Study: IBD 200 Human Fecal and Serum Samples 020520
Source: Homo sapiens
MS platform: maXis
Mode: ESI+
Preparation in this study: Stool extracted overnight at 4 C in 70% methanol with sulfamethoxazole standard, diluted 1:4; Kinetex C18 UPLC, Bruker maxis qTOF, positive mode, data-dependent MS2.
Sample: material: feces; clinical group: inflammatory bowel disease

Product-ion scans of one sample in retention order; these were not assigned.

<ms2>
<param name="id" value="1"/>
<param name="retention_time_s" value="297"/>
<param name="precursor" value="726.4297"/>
<mz>89.0580 102.0654 124.0781 133.0837 144.0746 146.0906 166.0880 177.1099 188.0999 221.1358</mz>
<h>43 26 35 100 20 21 19 61 18 25</h>
</ms2>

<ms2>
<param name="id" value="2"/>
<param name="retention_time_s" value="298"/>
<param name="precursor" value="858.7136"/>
<mz>89.0580 102.0657 124.0787 131.0654 133.0831 146.0920 166.0883 177.1089 210.1166 221.1344</mz>
<h>48 18 38 15 100 11 12 49 12 22</h>
</ms2>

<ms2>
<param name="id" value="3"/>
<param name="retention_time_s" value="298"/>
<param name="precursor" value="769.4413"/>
<mz>89.0588 102.0648 124.0780 133.0831 144.0736 146.0930 177.1096 188.1011 210.1141 221.1370</mz>
<h>57 25 27 100 19 23 66 32 22 21</h>
</ms2>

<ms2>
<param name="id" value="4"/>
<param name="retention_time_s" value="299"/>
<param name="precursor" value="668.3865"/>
<mz>89.0578 102.0654 124.0781 133.0836 146.0912 166.0865 177.1091 188.1013 210.1131 221.1357</mz>
<h>47 25 32 100 22 20 68 15 17 16</h>
</ms2>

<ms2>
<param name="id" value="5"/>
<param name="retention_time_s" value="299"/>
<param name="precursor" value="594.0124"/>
<mz>89.0578 102.0653 124.0780 133.0833 144.0741 146.0912 166.0877 177.1096 188.1007 221.1351</mz>
<h>57 43 51 100 27 28 26 71 22 21</h>
</ms2>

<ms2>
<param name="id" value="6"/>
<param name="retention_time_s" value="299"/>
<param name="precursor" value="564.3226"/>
<mz>73.0273 80.0529 89.0580 102.0654 124.0785 133.0832 144.0746 146.0915 166.0877 177.1085</mz>
<h>24 18 69 44 58 100 39 32 22 66</h>
</ms2>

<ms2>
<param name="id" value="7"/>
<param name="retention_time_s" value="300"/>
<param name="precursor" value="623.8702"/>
<mz>89.0578 102.0655 124.0784 133.0830 144.0738 146.0909 166.0879 177.1092 188.1010 622.0289</mz>
<h>8 5 5 14 3 3 3 7 3 100</h>
</ms2>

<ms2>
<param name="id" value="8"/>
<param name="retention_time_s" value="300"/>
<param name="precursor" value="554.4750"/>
<mz>73.0268 89.0580 102.0655 124.0779 133.0837 144.0747 146.0927 166.0873 177.1104 188.0994</mz>
<h>20 66 42 46 100 33 27 20 42 28</h>
</ms2>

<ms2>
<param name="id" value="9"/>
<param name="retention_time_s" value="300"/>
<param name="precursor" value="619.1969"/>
<mz>87.0417 89.0578 102.0651 124.0774 133.0832 144.0743 177.1099 477.9877 540.0059 558.0133</mz>
<h>22 100 30 37 98 33 41 34 90 37</h>
</ms2>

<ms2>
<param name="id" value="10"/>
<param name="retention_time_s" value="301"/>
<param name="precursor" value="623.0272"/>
<mz>89.0578 102.0654 124.0785 133.0836 144.0740 146.0905 166.0870 177.1091 188.1004 623.0304</mz>
<h>53 23 30 67 18 14 19 39 15 100</h>
</ms2>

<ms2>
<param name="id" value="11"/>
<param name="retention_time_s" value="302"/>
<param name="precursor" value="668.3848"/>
<mz>89.0580 102.0656 124.0779 133.0832 144.0751 146.0910 155.0977 166.0878 177.1100 221.1332</mz>
<h>67 35 39 100 20 17 16 27 61 17</h>
</ms2>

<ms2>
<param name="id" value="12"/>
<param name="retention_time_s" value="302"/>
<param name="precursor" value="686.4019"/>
<mz>89.0577 102.0655 124.0789 133.0835 144.0741 146.0905 155.0980 166.0869 177.1099 221.1347</mz>
<h>60 22 44 100 22 29 18 34 55 21</h>
</ms2>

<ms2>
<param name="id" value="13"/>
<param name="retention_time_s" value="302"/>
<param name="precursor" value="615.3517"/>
<mz>80.0534 89.0577 102.0652 124.0780 133.0837 144.0731 146.0908 166.0871 177.1089 221.1337</mz>
<h>17 49 32 46 100 22 21 17 47 20</h>
</ms2>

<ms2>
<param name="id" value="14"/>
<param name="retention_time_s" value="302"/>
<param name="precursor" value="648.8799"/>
<mz>89.0580 102.0658 124.0778 133.0834 144.0744 146.0911 166.0867 168.1038 177.1097 188.1001</mz>
<h>60 39 44 100 25 32 29 21 65 25</h>
</ms2>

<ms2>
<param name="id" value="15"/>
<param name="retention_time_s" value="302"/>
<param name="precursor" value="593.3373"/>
<mz>80.0529 89.0584 102.0657 124.0781 133.0833 144.0734 146.0917 166.0866 177.1091 188.1015</mz>
<h>15 48 30 39 100 22 24 16 46 17</h>
</ms2>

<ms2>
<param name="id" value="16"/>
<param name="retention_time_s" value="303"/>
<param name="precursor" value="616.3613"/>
<mz>89.0582 102.0649 124.0781 133.0837 144.0733 146.0904 166.0872 177.1089 188.1006 221.1333</mz>
<h>48 37 39 100 23 30 23 54 20 20</h>
</ms2>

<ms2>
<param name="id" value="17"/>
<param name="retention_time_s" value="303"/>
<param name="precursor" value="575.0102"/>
<mz>73.0272 87.0427 89.0580 102.0652 124.0777 133.0839 144.0729 166.0868 177.1093 188.1014</mz>
<h>35 20 100 39 33 84 28 20 56 17</h>
</ms2>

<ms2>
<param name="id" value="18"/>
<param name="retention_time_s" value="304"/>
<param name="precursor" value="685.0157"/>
<mz>89.0573 102.0657 124.0789 133.0834 146.0912 155.0969 166.0875 177.1086 188.0994 221.1361</mz>
<h>41 33 35 100 20 16 25 42 18 17</h>
</ms2>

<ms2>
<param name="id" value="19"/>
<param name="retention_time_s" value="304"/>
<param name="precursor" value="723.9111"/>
<mz>89.0578 102.0659 124.0798 133.0833 144.0734 146.0915 155.0975 166.0866 177.1095 188.0998</mz>
<h>50 23 24 100 31 21 25 27 64 23</h>
</ms2>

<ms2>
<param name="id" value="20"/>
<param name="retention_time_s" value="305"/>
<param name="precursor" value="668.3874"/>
<mz>89.0572 102.0654 124.0785 133.0829 144.0738 146.0916 166.0875 177.1091 188.1009 221.1340</mz>
<h>58 44 67 100 26 43 30 75 21 22</h>
</ms2>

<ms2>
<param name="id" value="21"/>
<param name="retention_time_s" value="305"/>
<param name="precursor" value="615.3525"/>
<mz>89.0580 102.0651 124.0789 133.0831 146.0911 155.0970 168.1049 177.1095 188.0983 221.1359</mz>
<h>58 38 57 100 22 18 18 55 19 22</h>
</ms2>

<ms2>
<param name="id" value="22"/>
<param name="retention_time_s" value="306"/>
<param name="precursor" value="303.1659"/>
<mz>120.0790 124.0734 215.1143 215.1523 226.1189 227.1165 229.1308 230.1393 243.1479 244.1485</mz>
<h>18 21 44 15 16 17 32 18 100 24</h>
</ms2>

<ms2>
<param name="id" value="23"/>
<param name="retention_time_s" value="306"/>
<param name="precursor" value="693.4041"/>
<mz>89.0578 102.0645 124.0786 133.0834 146.0887 155.0957 166.0860 168.1026 177.1083 221.1371</mz>
<h>66 23 22 100 21 27 29 18 47 23</h>
</ms2>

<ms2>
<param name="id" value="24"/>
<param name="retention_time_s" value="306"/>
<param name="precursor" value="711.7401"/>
<mz>89.0573 102.0647 124.0777 133.0829 144.0731 155.0947 166.0864 168.1053 177.1077 188.1006</mz>
<h>29 21 22 100 14 14 28 14 32 14</h>
</ms2>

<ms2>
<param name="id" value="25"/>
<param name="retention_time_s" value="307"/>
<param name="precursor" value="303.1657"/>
<mz>124.0737 213.0985 215.1154 215.1510 227.1171 228.1227 229.1311 243.1462 244.1513 303.1672</mz>
<h>20 13 33 11 18 34 20 100 15 14</h>
</ms2>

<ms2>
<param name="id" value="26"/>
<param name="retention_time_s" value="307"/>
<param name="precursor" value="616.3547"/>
<mz>89.0576 124.0773 133.0836 144.0735 146.0910 166.0868 168.1048 177.1085 188.1010 221.1361</mz>
<h>66 46 100 40 42 50 31 63 28 27</h>
</ms2>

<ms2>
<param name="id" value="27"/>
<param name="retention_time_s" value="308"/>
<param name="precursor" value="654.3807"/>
<mz>89.0573 124.0779 133.0839 144.0736 155.0973 166.0867 177.1093 188.0999 210.1121 221.1360</mz>
<h>61 36 100 22 20 28 56 22 23 31</h>
</ms2>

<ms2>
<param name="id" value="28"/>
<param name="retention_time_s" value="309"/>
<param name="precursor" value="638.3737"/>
<mz>89.0586 102.0653 124.0776 133.0841 144.0737 146.0903 155.0964 166.0859 177.1103 188.1005</mz>
<h>50 60 61 100 45 41 33 30 55 37</h>
</ms2>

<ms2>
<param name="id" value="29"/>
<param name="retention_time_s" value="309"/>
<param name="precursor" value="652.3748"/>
<mz>89.0575 102.0654 124.0774 133.0835 144.0735 146.0907 166.0876 177.1099 188.1001 221.1357</mz>
<h>56 49 44 100 31 31 36 77 36 29</h>
</ms2>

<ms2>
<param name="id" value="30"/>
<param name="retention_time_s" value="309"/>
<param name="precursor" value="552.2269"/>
<mz>89.0579 124.0774 133.0829 144.0744 166.0859 177.1087 509.1873 527.1985 528.2005 545.2043</mz>
<h>41 23 68 18 18 31 44 100 36 38</h>
</ms2>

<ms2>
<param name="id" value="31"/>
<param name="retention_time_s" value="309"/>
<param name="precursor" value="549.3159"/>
<mz>89.0584 102.0654 124.0788 133.0834 177.1098 232.1276 509.1858 527.1943 528.2003 545.2106</mz>
<h>32 27 24 53 27 17 31 100 23 20</h>
</ms2>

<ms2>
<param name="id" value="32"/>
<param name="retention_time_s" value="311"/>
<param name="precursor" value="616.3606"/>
<mz>89.0579 102.0655 124.0774 133.0829 144.0739 146.0905 166.0865 177.1089 188.0995 232.1282</mz>
<h>60 34 69 100 30 44 25 58 17 15</h>
</ms2>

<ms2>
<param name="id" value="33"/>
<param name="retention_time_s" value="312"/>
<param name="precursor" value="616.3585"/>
<mz>89.0579 102.0649 124.0779 133.0833 144.0740 146.0902 166.0864 177.1102 188.0999 221.1367</mz>
<h>58 39 38 100 29 29 42 56 34 29</h>
</ms2>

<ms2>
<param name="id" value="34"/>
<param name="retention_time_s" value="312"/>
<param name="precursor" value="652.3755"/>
<mz>89.0575 102.0645 124.0777 133.0837 144.0745 146.0914 166.0863 177.1087 188.1024 254.1398</mz>
<h>43 30 41 100 17 33 24 56 15 16</h>
</ms2>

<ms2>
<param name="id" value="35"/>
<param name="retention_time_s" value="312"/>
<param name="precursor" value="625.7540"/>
<mz>89.0583 102.0670 124.0779 133.0832 144.0743 177.1096 221.1356 622.0269 623.0324 624.0360</mz>
<h>13 7 8 27 8 10 7 100 93 18</h>
</ms2>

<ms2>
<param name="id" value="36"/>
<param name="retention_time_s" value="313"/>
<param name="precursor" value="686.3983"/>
<mz>89.0572 102.0654 124.0775 133.0839 144.0750 166.0880 177.1089 188.0985 210.1149 221.1398</mz>
<h>36 16 14 100 26 47 37 19 18 13</h>
</ms2>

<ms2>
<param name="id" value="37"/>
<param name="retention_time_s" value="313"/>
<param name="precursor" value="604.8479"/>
<mz>89.0580 102.0651 124.0779 133.0839 144.0739 146.0926 166.0870 177.1083 188.1008 221.1354</mz>
<h>44 26 37 100 35 31 23 51 19 21</h>
</ms2>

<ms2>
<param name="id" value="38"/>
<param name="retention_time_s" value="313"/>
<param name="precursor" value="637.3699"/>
<mz>89.0581 102.0644 124.0778 133.0833 144.0731 146.0930 155.0962 177.1095 188.1019 221.1380</mz>
<h>52 45 36 100 26 32 27 63 33 31</h>
</ms2>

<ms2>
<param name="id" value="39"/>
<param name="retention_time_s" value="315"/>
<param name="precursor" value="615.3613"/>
<mz>89.0572 102.0660 124.0793 133.0829 144.0739 146.0907 166.0877 177.1091 188.1003 210.1132</mz>
<h>39 32 33 100 28 15 33 46 21 17</h>
</ms2>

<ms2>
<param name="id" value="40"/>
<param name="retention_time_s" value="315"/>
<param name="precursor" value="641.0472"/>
<mz>89.0577 102.0644 124.0780 133.0842 144.0743 146.0898 166.0863 177.1100 221.1143 221.1341</mz>
<h>34 25 31 100 39 24 24 46 25 25</h>
</ms2>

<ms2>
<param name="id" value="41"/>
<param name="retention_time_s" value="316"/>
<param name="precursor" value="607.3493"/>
<mz>89.0580 102.0645 124.0783 133.0828 144.0733 146.0913 166.0888 177.1105 188.0994 254.1450</mz>
<h>48 31 49 100 33 51 36 70 33 25</h>
</ms2>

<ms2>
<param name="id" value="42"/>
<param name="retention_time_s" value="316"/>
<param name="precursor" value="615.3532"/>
<mz>80.0531 89.0574 102.0645 133.0833 144.0753 146.0917 155.0958 166.0864 177.1097 188.0983</mz>
<h>22 54 26 100 31 26 30 24 58 20</h>
</ms2>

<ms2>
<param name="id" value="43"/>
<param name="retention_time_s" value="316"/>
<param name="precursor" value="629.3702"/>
<mz>89.0571 102.0657 124.0784 133.0830 146.0907 155.0965 166.0867 177.1102 188.0995 221.1371</mz>
<h>61 36 52 100 23 33 31 55 23 26</h>
</ms2>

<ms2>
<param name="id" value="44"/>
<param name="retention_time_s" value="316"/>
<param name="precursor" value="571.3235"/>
<mz>73.0273 80.0538 89.0579 102.0658 124.0779 133.0832 144.0749 146.0903 177.1113 232.1241</mz>
<h>20 17 52 41 41 100 24 31 64 18</h>
</ms2>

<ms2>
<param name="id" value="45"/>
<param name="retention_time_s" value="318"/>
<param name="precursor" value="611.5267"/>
<mz>89.0576 102.0649 124.0794 133.0833 144.0746 146.0906 155.0960 166.0886 177.1087 232.1254</mz>
<h>33 25 43 100 32 25 19 40 37 17</h>
</ms2>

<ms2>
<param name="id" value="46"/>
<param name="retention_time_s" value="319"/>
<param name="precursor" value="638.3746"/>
<mz>89.0577 102.0659 124.0790 133.0831 144.0742 146.0912 166.0891 177.1098 188.0984 221.1361</mz>
<h>64 37 28 100 20 29 32 48 27 19</h>
</ms2>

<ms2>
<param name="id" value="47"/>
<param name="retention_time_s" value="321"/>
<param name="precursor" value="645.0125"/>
<mz>89.0571 102.0648 124.0784 133.0831 144.0751 146.0911 155.0972 166.0876 177.1101 645.0055</mz>
<h>49 47 62 100 31 35 29 46 53 35</h>
</ms2>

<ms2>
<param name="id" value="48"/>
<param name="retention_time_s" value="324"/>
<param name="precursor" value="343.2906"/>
<mz>95.0832 109.0988 112.9903 183.1711 240.2286 241.2350 325.1819</mz>
<h>11 8 5 8 100 20 5</h>
</ms2>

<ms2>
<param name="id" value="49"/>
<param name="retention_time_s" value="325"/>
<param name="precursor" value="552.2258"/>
<mz>395.2206 396.2296 413.2347 414.2342 431.2426 493.1920 494.2010 511.2025 512.2078 529.2104</mz>
<h>49 22 72 25 52 94 30 100 27 37</h>
</ms2>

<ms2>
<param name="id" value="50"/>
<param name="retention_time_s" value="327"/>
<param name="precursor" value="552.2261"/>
<mz>395.2223 413.2340 414.2370 431.2445 493.1921 494.1945 511.2029 512.2050 529.2133 547.2219</mz>
<h>50 70 15 25 57 17 100 22 49 19</h>
</ms2>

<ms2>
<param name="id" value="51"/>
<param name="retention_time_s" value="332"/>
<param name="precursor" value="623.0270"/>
<mz>331.9497 393.9674 415.9725 455.9859 475.9902 477.9890 540.0059 541.0110 558.0159 623.0320</mz>
<h>7 12 9 7 12 21 72 7 23 100</h>
</ms2>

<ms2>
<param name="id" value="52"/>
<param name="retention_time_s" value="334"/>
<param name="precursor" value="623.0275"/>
<mz>133.0827 393.9682 415.9693 455.9843 475.9939 477.9882 540.0052 541.0132 558.0167 623.0316</mz>
<h>15 25 17 20 16 37 99 13 37 100</h>
</ms2>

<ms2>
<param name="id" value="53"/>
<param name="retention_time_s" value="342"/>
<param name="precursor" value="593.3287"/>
<mz>124.0740 180.0993 181.1021 303.1682 304.1699 343.1628 344.1679 345.1750 468.2496 469.2484</mz>
<h>7 100 14 59 11 13 9 2 9 3</h>
</ms2>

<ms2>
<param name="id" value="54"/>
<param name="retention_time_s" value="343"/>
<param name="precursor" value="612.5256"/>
<mz>80.0533 89.0591 124.0793 133.0812 146.0915 168.1048 177.1093 313.1504 314.1505 325.1519</mz>
<h>16 30 29 27 23 17 51 100 20 55</h>
</ms2>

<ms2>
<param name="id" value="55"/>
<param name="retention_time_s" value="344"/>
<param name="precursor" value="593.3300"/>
<mz>124.0734 180.0993 181.1016 303.1672 304.1703 343.1624 344.1707 345.1733 468.2455 469.2520</mz>
<h>9 100 10 44 12 11 11 2 7 3</h>
</ms2>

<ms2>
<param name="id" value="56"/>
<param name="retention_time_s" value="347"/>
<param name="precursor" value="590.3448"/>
<mz>80.0532 124.0784 133.0830 166.0862 180.0983 221.1412 232.1255 303.1685 304.1682 468.2512</mz>
<h>9 10 23 14 28 7 10 100 21 22</h>
</ms2>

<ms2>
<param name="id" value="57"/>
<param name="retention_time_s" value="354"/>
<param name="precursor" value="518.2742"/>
<mz>395.2263 413.2346 414.2383 415.2360 431.2433 432.2479 449.2549 450.2622 467.2650 468.2685</mz>
<h>12 74 24 8 100 22 86 25 43 13</h>
</ms2>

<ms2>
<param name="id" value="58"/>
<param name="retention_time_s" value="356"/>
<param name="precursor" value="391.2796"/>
<mz>119.0827 145.0992 149.1289 159.1141 199.1453 201.1614 213.1598 215.1762 309.2550 355.2616</mz>
<h>24 100 41 35 26 27 26 28 92 34</h>
</ms2>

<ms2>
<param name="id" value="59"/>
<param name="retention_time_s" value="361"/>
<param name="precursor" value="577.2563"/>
<mz>397.2397 398.2489 415.2517 416.2519 433.2602 434.2664 495.2077 496.2094 513.2168 514.2224</mz>
<h>38 12 73 20 32 15 100 30 86 16</h>
</ms2>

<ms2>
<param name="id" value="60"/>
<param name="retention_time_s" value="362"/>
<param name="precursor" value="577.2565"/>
<mz>397.2401 415.2509 416.2535 433.2608 434.2670 495.2095 496.2141 497.2083 513.2168 514.2236</mz>
<h>35 56 11 30 12 92 28 9 100 14</h>
</ms2>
